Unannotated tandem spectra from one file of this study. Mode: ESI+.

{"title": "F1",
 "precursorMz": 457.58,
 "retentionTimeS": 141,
 "mz_values": [203.11,215.02,229.00,230.03,244.04,245.02,246.16,274.00,277.03,325.08,326.05,327.06,329.09,341.09,343.03,343.85,344.99,380.24,381.21,398.22,399.21,412.99,438.15,439.15,440.16,441.10,447.78,448.61],
 "intensity_values": [4,6,19,7,16,45,6,5,5,4,4,4,4,6,5,4,3,18,4,100,27,4,34,28,21,6,5,4]}

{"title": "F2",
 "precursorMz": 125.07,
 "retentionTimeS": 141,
 "mz_values": [71.99,80.15,81.14,82.13,83.12,83.95,84.92,93.23,93.96,94.97,96.02,96.85,97.91,102.13,106.02,106.92,107.90,108.86,115.51],
 "intensity_values": [12,3,8,1,11,7,66,1,2,16,15,24,4,3,4,12,100,13,12]}

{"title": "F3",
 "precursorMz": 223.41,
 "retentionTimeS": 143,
 "mz_values": [105.13,119.96,120.97,133.87,137.03,137.91,153.04,160.08,165.94,167.02,175.09,176.04,176.91,178.02,178.90,179.99,192.96,193.95,196.03,199.68,204.05,204.94,205.97,207.05,213.06,213.61,214.28],
 "intensity_values": [1,7,1,8,1,1,1,1,14,3,1,6,100,13,2,1,1,1,1,1,4,24,13,2,1,2,4]}

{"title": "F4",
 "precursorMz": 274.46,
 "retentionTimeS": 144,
 "mz_values": [112.08,114.97,128.95,139.98,142.06,146.89,156.02,156.93,157.99,175.00,176.08,184.93,199.00,213.98,215.03,216.01,228.08,229.04,230.14,237.97,239.02,240.08,255.09,256.02,257.01,258.02,264.54,265.09],
 "intensity_values": [3,2,4,4,6,3,3,28,7,50,3,2,5,5,18,2,3,6,2,3,11,3,4,44,100,10,5,4]}

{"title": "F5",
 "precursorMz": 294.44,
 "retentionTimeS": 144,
 "mz_values": [117.98,118.99,119.90,128.97,129.89,131.95,135.98,147.03,147.98,165.94,175.06,176.02,181.99,231.02,246.99,247.99,249.14,259.04,275.04,276.04,277.03,278.02,284.36,285.22,285.98],
 "intensity_values": [4,4,1,31,2,5,3,1,1,3,2,2,4,2,2,2,1,2,7,100,15,3,2,3,3]}

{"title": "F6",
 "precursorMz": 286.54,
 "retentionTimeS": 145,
 "mz_values": [115.90,153.89,155.00,157.01,165.03,165.90,188.03,195.08,196.96,207.99,210.98,214.97,225.94,227.08,239.04,240.02,241.06,242.16,242.98,250.12,250.96,251.98,257.01,257.98,267.04,268.08,269.03,270.06],
 "intensity_values": [4,6,8,10,4,9,13,7,5,8,4,4,13,16,4,12,8,5,8,4,6,11,17,13,27,100,61,6]}

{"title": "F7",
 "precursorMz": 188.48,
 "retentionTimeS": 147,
 "mz_values": [60.02,70.96,71.97,85.97,115.94,116.94,117.97,123.91,125.95,128.99,129.93,131.98,142.02,142.96,143.96,145.94,146.91,159.99,160.86,169.93,170.89,172.08,178.98,179.77],
 "intensity_values": [3,1,31,45,4,7,12,5,6,2,12,5,8,54,10,100,10,2,2,18,60,3,6,3]}

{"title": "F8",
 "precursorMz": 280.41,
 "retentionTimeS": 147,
 "mz_values": [86.01,103.95,115.90,119.95,131.94,133.03,135.93,147.90,165.96,167.00,174.99,181.94,204.81,205.85,220.86,222.56,232.95,234.04,234.98,235.97,260.99,262.01,262.94,263.96,269.94,270.63,271.20,272.01],
 "intensity_values": [22,53,9,18,7,5,9,5,25,4,3,10,6,4,60,3,6,4,6,3,12,100,37,5,3,5,7,8]}

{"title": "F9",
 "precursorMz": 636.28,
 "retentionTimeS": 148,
 "mz_values": [270.84,288.93,292.95,324.15,324.85,455.00,456.06,486.05,486.76,489.18,504.57,506.14,507.00,516.04,518.39,520.30,522.21,524.05,592.04,593.33,599.19,600.14,617.18,618.09,619.21,620.28,625.85,626.65],
 "intensity_values": [7,6,3,2,100,4,3,2,11,2,3,4,2,2,2,2,2,2,2,2,2,2,12,30,15,3,3,5]}

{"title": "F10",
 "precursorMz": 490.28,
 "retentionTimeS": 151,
 "mz_values": [147.93,228.99,258.03,260.97,262.03,262.96,277.11,279.02,324.93,326.08,343.08,343.98,347.05,358.03,358.96,361.04,371.10,373.10,375.09,376.13,447.27,454.18,471.14,472.11,473.12,480.22,480.93,481.57],
 "intensity_values": [100,12,6,13,7,13,5,6,6,8,11,5,10,8,6,5,6,10,5,5,6,7,37,76,18,19,10,9]}

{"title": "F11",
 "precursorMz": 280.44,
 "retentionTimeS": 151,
 "mz_values": [85.95,103.98,115.90,119.92,132.00,135.92,151.08,165.93,166.94,181.97,195.03,204.77,220.89,222.75,233.10,233.98,235.03,236.00,243.36,249.94,250.98,260.98,262.01,262.95,264.92,270.07,270.87,271.88],
 "intensity_values": [47,94,19,37,3,11,4,46,3,4,4,6,100,5,14,8,5,7,3,3,5,25,90,40,14,3,17,12]}

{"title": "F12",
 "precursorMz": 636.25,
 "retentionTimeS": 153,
 "mz_values": [270.87,288.80,293.01,294.27,324.83,391.15,408.20,455.05,456.11,474.16,486.51,487.04,489.21,505.07,506.02,507.97,519.13,524.09,526.99,543.56,592.18,593.17,600.18,617.19,618.08,619.16,625.75,626.40],
 "intensity_values": [9,6,3,3,100,3,3,3,3,4,13,5,3,3,6,3,3,4,7,3,5,4,4,19,38,19,5,7]}

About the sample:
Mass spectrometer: LTQ FT
Preparation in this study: Direct infusion of bacterial extracts or nanoDESI-MS/MS sampling from agar cultures on LTQ FT instrument.
Run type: medium control
Method: nanoDESI-MS/MS direct sampling
Medium: ISP2 agar
Dataset: Molecular networking as a dereplication strategy -Figure 4
MassIVE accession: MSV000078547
